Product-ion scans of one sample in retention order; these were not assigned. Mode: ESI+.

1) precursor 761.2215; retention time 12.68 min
99.081  27 / 115.074  36 / 117.089  40 / 157.120  51 / 175.130  59 / 215.157  23 / 233.175  100 / 234.176  24 / 273.192  18 / 291.215  19 / 331.220  20 / 375.928  17 / 380.246  17 / 389.251  22 / 429.275  14 / 445.225  21 / 447.286  44 / 467.305  14 / 479.998  17 / 496.832  24 / 505.328  20 / 525.345  19 / 563.385  21 / 621.433  14 / 663.454  26 / 679.466  14 / 737.513  24 / 759.611  16

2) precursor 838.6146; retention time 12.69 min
87.043  32 / 99.081  24 / 115.077  31 / 117.093  47 / 157.124  56 / 159.137  24 / 175.132  100 / 178.095  17 / 215.163  18 / 233.176  85 / 291.217  36 / 311.296  46 / 363.915  20 / 380.243  18 / 409.272  19 / 438.281  25 / 438.793  22 / 447.294  17 / 505.326  31 / 525.368  17 / 563.375  26 / 670.450  17 / 680.474  18 / 737.524  18 / 795.544  35 / 796.563  23 / 834.695  20 / 836.721  54

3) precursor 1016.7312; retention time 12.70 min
99.080  18 / 115.073  17 / 117.092  42 / 157.123  32 / 158.123  13 / 159.137  28 / 175.134  27 / 186.124  15 / 215.141  16 / 215.163  20 / 226.948  27 / 233.172  57 / 293.198  18 / 302.208  15 / 331.223  15 / 331.249  16 / 360.252  16 / 389.268  14 / 407.301  15 / 476.329  15 / 505.337  16 / 795.525  14 / 911.625  18 / 1009.207  16 / 1013.732  21 / 1014.250  69 / 1014.745  36 / 1016.742  100

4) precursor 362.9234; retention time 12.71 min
105.034  62 / 105.065  11 / 106.037  16 / 135.042  8 / 158.964  9 / 159.967  7 / 163.074  100 / 164.076  12 / 226.949  7 / 243.103  14 / 296.098  8 / 359.297  7 / 361.226  13

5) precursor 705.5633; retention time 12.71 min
283.258  4 / 365.134  100 / 366.140  22 / 495.269  7 / 551.333  8 / 607.385  9 / 639.494  22 / 640.501  9 / 663.452  8 / 685.436  4 / 703.555  5 / 705.565  21

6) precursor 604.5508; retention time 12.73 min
234.110  4 / 255.229  100 / 256.234  26 / 261.107  8 / 263.123  6 / 283.263  27 / 297.279  8 / 310.287  5 / 337.099  7 / 365.138  21 / 366.141  6 / 516.412  5

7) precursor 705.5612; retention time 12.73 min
311.294  5 / 365.133  100 / 366.134  15 / 495.273  6 / 551.328  6 / 552.330  7 / 607.387  8 / 639.491  18 / 663.446  9 / 705.568  15

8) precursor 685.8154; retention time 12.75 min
115.076  29 / 117.092  54 / 157.120  36 / 175.133  70 / 186.124  54 / 215.147  65 / 233.173  84 / 244.159  30 / 251.184  20 / 273.185  39 / 331.207  24 / 351.223  20 / 389.250  66 / 409.265  46 / 409.770  35 / 429.281  20 / 438.289  49 / 438.786  31 / 447.292  93 / 496.335  23 / 503.314  34 / 505.334  100 / 506.337  21 / 525.349  20 / 563.377  71 / 621.426  65 / 679.459  81 / 680.465  42

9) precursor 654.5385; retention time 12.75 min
307.263  7 / 337.103  100 / 338.107  55 / 339.109  6 / 371.250  4 / 651.550  12 / 652.561  6 / 654.533  23

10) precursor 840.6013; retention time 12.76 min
87.044  15 / 99.079  18 / 117.088  31 / 158.962  14 / 175.132  36 / 176.136  11 / 233.177  20 / 235.162  15 / 291.214  25 / 312.295  14 / 407.296  10 / 438.289  11 / 467.314  13 / 505.340  9 / 526.845  9 / 554.380  13 / 554.884  9 / 621.411  17 / 679.457  17 / 737.503  15 / 755.039  10 / 795.537  11 / 795.568  10 / 836.687  9 / 837.619  11 / 837.737  13 / 838.638  100 / 838.736  9

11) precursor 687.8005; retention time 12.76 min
117.093  10 / 157.123  10 / 175.133  13 / 186.124  10 / 233.175  21 / 234.183  6 / 244.164  9 / 273.185  7 / 291.214  6 / 380.246  7 / 389.255  15 / 390.251  7 / 409.264  20 / 409.771  10 / 438.280  10 / 447.294  16 / 467.309  15 / 496.329  12 / 505.328  10 / 506.334  7 / 525.849  7 / 563.377  12 / 621.424  13 / 679.459  12 / 680.464  10 / 685.434  100 / 685.537  9 / 687.800  21

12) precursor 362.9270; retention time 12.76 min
90.976  7 / 105.033  100 / 106.039  29 / 107.030  7 / 163.074  23 / 164.081  5 / 165.082  5 / 182.073  6 / 213.134  7

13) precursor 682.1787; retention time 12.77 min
108.089  5 / 117.091  15 / 157.121  7 / 175.132  16 / 186.121  6 / 215.146  6 / 233.174  19 / 291.216  10 / 313.201  7 / 337.103  49 / 338.105  10 / 365.134  100 / 366.138  25 / 380.248  7 / 389.249  14 / 409.265  5 / 429.281  5 / 438.283  7 / 447.289  16 / 505.333  13 / 563.372  9 / 607.392  10 / 613.478  5 / 621.413  13 / 663.456  22 / 664.457  14 / 679.464  13 / 680.469  6

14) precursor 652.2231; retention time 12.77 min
255.231  6 / 337.103  100 / 338.106  18

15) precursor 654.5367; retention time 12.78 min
307.261  7 / 309.277  5 / 337.104  100 / 338.106  29 / 339.112  7 / 651.548  10 / 652.554  7 / 654.535  12

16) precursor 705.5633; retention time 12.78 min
365.135  100 / 366.139  16 / 551.334  4 / 607.390  5 / 639.497  13 / 705.559  23

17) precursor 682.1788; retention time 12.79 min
115.076  9 / 117.090  20 / 157.121  10 / 175.132  23 / 186.124  11 / 195.147  6 / 215.143  7 / 233.173  24 / 291.215  7 / 302.207  7 / 337.104  43 / 338.103  10 / 365.135  100 / 366.137  24 / 367.141  6 / 389.253  15 / 409.266  7 / 438.287  8 / 447.292  17 / 496.324  5 / 505.332  15 / 563.375  12 / 607.389  5 / 613.466  5 / 621.414  13 / 663.452  19 / 664.459  11 / 679.462  11

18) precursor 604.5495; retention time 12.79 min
255.230  100 / 256.235  24 / 283.261  23 / 309.275  6 / 365.131  4

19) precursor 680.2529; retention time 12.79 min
117.091  8 / 175.131  7 / 233.173  8 / 337.103  37 / 338.107  13 / 365.133  100 / 366.137  18 / 389.251  5 / 447.292  8 / 495.265  10 / 505.340  7 / 551.325  9 / 552.335  6 / 563.369  6 / 607.392  10 / 621.415  7 / 663.454  5 / 664.452  7

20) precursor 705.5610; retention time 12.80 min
311.293  5 / 365.134  100 / 366.140  23 / 607.396  4 / 639.498  12 / 640.491  4 / 663.448  5 / 686.795  7 / 687.132  5 / 702.541  5 / 705.562  24

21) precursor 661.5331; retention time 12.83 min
111.078  8 / 119.081  9 / 188.083  7 / 191.182  8 / 201.163  7 / 233.180  8 / 233.209  8 / 255.229  11 / 281.240  8 / 309.278  14 / 310.282  9 / 317.171  19 / 319.222  9 / 375.256  12 / 379.258  23 / 389.234  14 / 439.205  12 / 495.260  50 / 496.259  8 / 506.326  8 / 551.337  25 / 593.482  7 / 607.389  9 / 608.397  8 / 658.502  20 / 659.439  8 / 659.509  21 / 661.535  100

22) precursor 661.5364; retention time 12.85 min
121.102  10 / 127.146  6 / 189.125  7 / 197.125  8 / 235.081  6 / 282.250  7 / 302.109  7 / 310.275  7 / 315.278  7 / 317.172  8 / 318.171  9 / 320.869  8 / 324.251  7 / 337.102  12 / 361.230  6 / 375.241  13 / 379.258  11 / 380.249  6 / 402.262  7 / 416.357  7 / 439.203  6 / 495.266  26 / 496.257  12 / 551.327  14 / 600.540  6 / 658.479  6 / 659.510  23 / 661.533  100

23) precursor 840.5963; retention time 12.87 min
99.078  11 / 115.076  19 / 117.091  17 / 157.121  14 / 175.133  26 / 216.924  11 / 226.948  13 / 291.214  14 / 312.292  11 / 377.329  11 / 418.287  10 / 456.308  18 / 496.366  11 / 496.832  11 / 498.902  10 / 525.366  10 / 583.390  18 / 583.905  13 / 609.941  16 / 641.428  16 / 679.466  11 / 737.518  13 / 795.533  12 / 836.693  11 / 837.624  23 / 837.710  20 / 838.635  100 / 840.598  18

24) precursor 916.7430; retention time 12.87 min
136.123  6 / 175.129  12 / 181.119  7 / 226.948  16 / 226.972  7 / 230.966  7 / 309.279  100 / 309.369  8 / 310.280  39 / 358.277  6 / 401.282  6 / 435.281  6 / 474.851  8 / 525.844  7 / 541.393  7 / 563.381  10 / 575.490  8 / 626.939  6 / 629.526  8 / 647.515  7 / 681.543  8 / 763.523  7 / 779.572  7 / 911.618  7 / 913.659  24 / 913.747  12 / 914.730  7 / 916.745  30

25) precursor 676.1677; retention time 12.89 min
117.092  5 / 175.132  5 / 215.143  5 / 233.173  11 / 281.246  7 / 291.216  6 / 309.280  5 / 337.102  70 / 338.113  4 / 365.135  100 / 366.141  12 / 447.292  4 / 621.424  4 / 673.526  5

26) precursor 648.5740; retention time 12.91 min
255.230  16 / 297.279  4 / 337.103  100 / 338.105  15

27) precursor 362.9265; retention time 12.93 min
95.050  5 / 105.034  100 / 106.037  14 / 107.087  5 / 163.074  20 / 226.952  4 / 320.149  4

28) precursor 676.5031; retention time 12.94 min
233.170  6 / 281.244  5 / 337.103  50 / 365.134  100 / 366.140  14

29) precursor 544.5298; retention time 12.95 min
138.094  5 / 169.084  5 / 170.008  5 / 170.968  6 / 179.178  6 / 227.202  12 / 228.216  7 / 233.073  7 / 237.221  5 / 247.200  4 / 255.229  18 / 259.212  5 / 266.172  6 / 283.263  100 / 284.266  12 / 319.278  6 / 321.205  6 / 337.102  28 / 365.133  5

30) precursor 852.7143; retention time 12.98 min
115.075  8 / 133.096  8 / 141.167  7 / 153.160  8 / 154.139  7 / 173.137  7 / 191.141  7 / 199.145  9 / 223.149  7 / 233.026  10 / 265.166  8 / 283.261  100 / 284.270  13 / 337.097  18 / 365.764  9 / 387.289  7 / 421.343  7 / 499.373  7 / 554.466  8 / 565.431  7 / 616.457  7 / 709.542  8 / 720.608  7 / 721.594  9 / 722.542  9 / 849.649  12 / 849.714  18 / 850.706  15

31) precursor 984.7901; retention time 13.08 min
117.090  7 / 133.084  7 / 177.123  11 / 190.021  6 / 209.116  10 / 221.132  6 / 226.949  9 / 235.174  8 / 267.152  8 / 283.264  100 / 284.265  9 / 307.987  6 / 328.199  8 / 339.311  9 / 373.213  8 / 383.244  8 / 430.317  6 / 489.049  7 / 516.367  7 / 579.111  7 / 588.452  8 / 597.523  6 / 657.500  8 / 778.349  8 / 797.480  6 / 980.781  7 / 981.669  7 / 984.786  50

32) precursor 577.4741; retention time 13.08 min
101.058  5 / 161.105  7 / 195.966  5 / 203.180  6 / 206.865  7 / 233.076  5 / 245.231  6 / 249.145  7 / 261.107  14 / 262.112  8 / 263.169  19 / 264.165  5 / 307.006  4 / 325.306  5 / 337.100  33 / 338.109  16 / 340.107  5 / 365.135  24 / 366.137  5 / 380.341  6 / 445.024  6 / 490.311  5 / 506.333  5 / 554.372  6 / 575.414  7 / 575.501  43 / 577.475  100

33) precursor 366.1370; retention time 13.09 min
96.913  22 / 105.035  100 / 116.076  21 / 135.001  34 / 163.031  21 / 163.093  24 / 164.921  29 / 196.122  25 / 309.133  28 / 324.190  19 / 350.140  18 / 364.218  25 / 366.134  37

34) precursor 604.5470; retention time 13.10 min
209.078  10 / 255.228  100 / 256.232  25 / 257.240  7 / 261.109  4 / 264.263  4 / 267.045  4 / 269.250  6 / 283.260  15 / 291.191  6 / 297.276  8 / 311.292  5 / 365.134  32 / 366.131  9

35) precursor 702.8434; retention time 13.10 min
117.090  8 / 157.119  11 / 163.072  11 / 175.130  12 / 215.157  14 / 226.949  38 / 244.168  12 / 291.208  10 / 301.237  8 / 307.261  31 / 308.263  13 / 311.298  23 / 343.146  8 / 365.133  100 / 389.251  12 / 395.275  8 / 396.335  10 / 411.368  8 / 412.393  9 / 430.911  9 / 445.270  9 / 447.293  13 / 496.826  11 / 505.327  9 / 563.377  9 / 621.423  17 / 679.458  12 / 700.587  13

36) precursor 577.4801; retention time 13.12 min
109.062  8 / 119.088  6 / 143.069  6 / 151.110  7 / 163.000  8 / 177.118  5 / 179.099  5 / 196.980  12 / 202.931  7 / 208.094  7 / 216.924  12 / 227.954  5 / 261.112  16 / 262.114  6 / 264.126  8 / 265.112  9 / 265.141  9 / 272.211  6 / 283.143  6 / 305.197  7 / 337.106  65 / 338.107  17 / 364.677  6 / 365.138  21 / 366.137  23 / 467.803  5 / 575.504  35 / 577.483  100

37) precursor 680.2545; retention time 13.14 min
337.104  45 / 338.108  9 / 365.135  100 / 366.139  20

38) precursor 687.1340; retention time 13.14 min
101.096  13 / 117.088  25 / 157.120  13 / 175.131  33 / 186.123  13 / 233.175  32 / 273.190  14 / 351.227  13 / 371.239  15 / 380.243  34 / 389.253  26 / 390.257  14 / 438.286  25 / 447.291  30 / 467.306  20 / 467.809  17 / 503.317  16 / 505.332  45 / 506.332  14 / 525.860  12 / 563.374  28 / 564.384  12 / 621.421  36 / 622.429  12 / 679.460  24 / 680.472  12 / 685.540  15 / 687.136  100

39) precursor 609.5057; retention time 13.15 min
158.970  5 / 179.142  6 / 184.886  14 / 196.066  7 / 209.085  6 / 213.132  8 / 226.953  13 / 252.871  8 / 253.879  8 / 255.235  10 / 257.232  8 / 267.110  9 / 283.166  7 / 293.137  6 / 295.154  8 / 297.131  7 / 300.308  5 / 307.260  12 / 327.196  6 / 337.099  33 / 352.794  5 / 365.131  14 / 366.156  7 / 366.208  10 / 520.586  6 / 607.535  20 / 607.656  7 / 609.508  100

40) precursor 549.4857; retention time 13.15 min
82.947  7 / 89.067  7 / 107.965  6 / 124.084  5 / 147.017  6 / 159.115  7 / 184.890  7 / 209.144  8 / 215.098  5 / 226.941  5 / 234.116  8 / 235.126  6 / 237.109  8 / 254.091  8 / 267.154  7 / 306.117  7 / 317.207  7 / 337.110  100 / 337.235  5 / 338.104  5 / 339.115  8 / 347.790  6 / 348.031  7 / 365.134  9 / 489.302  7 / 549.487  34

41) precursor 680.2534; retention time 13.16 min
337.103  41 / 338.108  8 / 365.135  100 / 366.138  23 / 367.141  4

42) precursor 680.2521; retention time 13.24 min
337.103  48 / 338.105  8 / 365.134  100 / 366.137  19

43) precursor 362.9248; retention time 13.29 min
90.978  8 / 105.034  100 / 106.039  32 / 144.071  8 / 158.971  7 / 163.075  35 / 165.082  7 / 166.916  7 / 171.093  6 / 214.918  9 / 226.947  9 / 292.155  6 / 303.121  5 / 319.164  5

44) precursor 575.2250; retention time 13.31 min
90.974  4 / 254.908  6 / 261.106  45 / 261.155  4 / 262.119  6 / 300.894  6 / 337.105  100 / 338.112  17 / 339.106  5 / 365.136  65 / 366.139  14

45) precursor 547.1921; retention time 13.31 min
233.076  17 / 240.893  4 / 337.104  100 / 338.106  21 / 339.113  6

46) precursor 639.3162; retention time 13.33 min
325.198  100 / 326.205  18 / 337.102  57 / 338.107  15 / 506.309  4 / 614.537  4

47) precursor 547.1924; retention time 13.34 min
233.077  14 / 234.075  5 / 337.103  100 / 338.107  19

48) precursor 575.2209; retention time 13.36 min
84.094  6 / 150.063  7 / 163.038  9 / 174.901  6 / 182.891  5 / 190.101  5 / 210.905  6 / 233.071  6 / 250.936  11 / 261.110  62 / 276.856  6 / 336.889  5 / 337.103  100 / 338.100  14 / 364.826  5 / 365.134  87 / 366.135  12 / 370.002  5 / 387.861  5 / 388.879  6 / 390.863  6 / 405.893  7 / 421.014  8 / 434.815  6 / 443.174  5 / 460.790  5 / 484.863  5 / 547.763  5

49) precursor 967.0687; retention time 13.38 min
117.071  8 / 127.078  12 / 193.082  8 / 213.129  8 / 223.131  7 / 233.035  7 / 255.146  7 / 265.141  6 / 279.166  7 / 387.205  7 / 430.867  7 / 464.880  6 / 465.281  7 / 472.904  6 / 536.570  8 / 605.550  9 / 607.528  6 / 626.655  6 / 645.407  7 / 669.381  8 / 789.806  8 / 801.230  8 / 808.648  6 / 810.467  8 / 887.502  7 / 922.018  100 / 922.357  6 / 923.013  26

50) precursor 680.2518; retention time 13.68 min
337.104  51 / 338.110  9 / 365.134  100 / 366.138  30 / 367.148  6

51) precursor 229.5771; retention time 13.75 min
84.960  14 / 105.032  100 / 105.062  9 / 106.038  12 / 113.963  23 / 123.042  5 / 123.116  5 / 124.087  8 / 131.976  12 / 134.960  4 / 135.028  7 / 135.079  7 / 136.042  5 / 148.963  10 / 149.061  28 / 150.066  5 / 152.018  6 / 159.081  7 / 160.992  11 / 163.079  7 / 174.982  8 / 178.921  6 / 183.999  7 / 197.014  12 / 207.048  5 / 215.021  22 / 219.010  4 / 227.938  5

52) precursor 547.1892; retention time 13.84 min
233.074  11 / 337.103  100 / 338.108  28 / 417.091  4

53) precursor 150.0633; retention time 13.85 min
77.040  15 / 105.034  100 / 134.097  16 / 136.106  6

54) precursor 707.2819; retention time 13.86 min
109.110  9 / 164.074  8 / 233.092  8 / 278.848  10 / 337.101  17 / 365.137  100 / 366.133  23 / 400.096  7 / 508.771  10 / 510.686  6 / 530.972  7 / 534.984  6 / 542.911  5 / 553.683  8 / 590.330  6 / 590.981  8 / 609.246  6 / 644.898  7 / 657.993  9 / 661.964  5 / 670.676  5 / 684.695  8

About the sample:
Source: Homo sapiens
Instrument: maXis
Study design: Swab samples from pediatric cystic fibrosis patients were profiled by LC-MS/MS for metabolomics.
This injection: clinical group: pediatric cystic fibrosis; method: maXis LC-MS/MS
Study: Pediatric CF samples
